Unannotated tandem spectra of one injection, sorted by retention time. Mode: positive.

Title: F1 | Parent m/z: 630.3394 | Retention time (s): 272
Mass	Height
217.0179	831
232.9821	165
250.9940	169
293.0030	158
311.0118	195
360.3252	191
518.3085	166
554.3488	208
570.3173	999
630.3359	537
END

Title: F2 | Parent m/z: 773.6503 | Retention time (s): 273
Mass	Height
184.0731	482
217.0169	136
269.0043	201
311.0166	185
394.3029	79
436.3116	999
554.3538	82
570.3199	879
630.3400	423
773.6475	541
END

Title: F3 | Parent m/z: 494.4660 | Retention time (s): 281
Mass	Height
59.0623	632
149.0230	462
275.1623	151
293.1779	193
394.2947	181
419.3133	999
419.3540	410
436.3096	335
476.3863	159
494.4654	963
END

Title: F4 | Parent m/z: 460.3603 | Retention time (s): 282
Mass	Height
159.0649	101
303.3076	91
321.3151	147
337.2730	114
338.2773	220
338.3419	999
383.3164	117
460.3660	81
END

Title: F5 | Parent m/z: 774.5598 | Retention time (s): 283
Mass	Height
184.0724	181
337.2730	536
339.2828	21
599.5098	33
633.5120	79
753.5153	35
756.5446	19
758.5724	297
771.5237	151
774.5646	999
END

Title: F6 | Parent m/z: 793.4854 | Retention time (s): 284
Mass	Height
184.0725	82
337.2731	161
457.2321	255
633.5064	98
758.5647	109
771.5183	59
774.5609	999
END

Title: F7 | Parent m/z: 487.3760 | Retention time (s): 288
Mass	Height
146.8723	122
165.0914	197
203.1057	168
269.0026	200
342.9202	116
427.0107	508
427.3563	792
445.0227	902
445.3675	883
487.3787	999
END

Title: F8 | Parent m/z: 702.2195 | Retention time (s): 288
Mass	Height
355.0699	794
359.0286	352
371.1010	760
427.3629	449
429.0878	451
445.0222	963
445.1201	552
445.3684	426
487.3800	697
702.2140	999
END

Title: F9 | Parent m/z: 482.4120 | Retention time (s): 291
Mass	Height
165.0891	201
195.0363	65
283.1740	181
288.2529	55
345.2657	53
409.3675	79
427.2802	63
427.3584	999
441.2988	61
465.3795	64
END

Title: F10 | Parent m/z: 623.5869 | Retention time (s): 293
Mass	Height
59.0625	125
143.1522	17
210.1848	26
227.2105	12
286.2484	257
337.2734	43
339.2905	12
528.2272	12
547.5217	167
623.5838	999
END

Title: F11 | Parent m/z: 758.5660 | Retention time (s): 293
Mass	Height
184.0723	246
286.2481	25
547.5190	31
573.4902	19
617.5073	13
623.5040	83
623.5844	188
758.5714	999
END

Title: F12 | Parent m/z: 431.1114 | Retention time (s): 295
Mass	Height
151.0746	62
177.0908	120
191.1055	63
195.0351	755
237.0830	999
373.3114	84
405.3335	81
415.3580	185
423.3496	321
431.1087	81
END

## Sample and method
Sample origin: Rattus norvegicus
Preparation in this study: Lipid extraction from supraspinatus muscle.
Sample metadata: time: 30 days after surgery; health: rotator cuff tear; material: supraspinatus muscle; setting: left shoulder
Study: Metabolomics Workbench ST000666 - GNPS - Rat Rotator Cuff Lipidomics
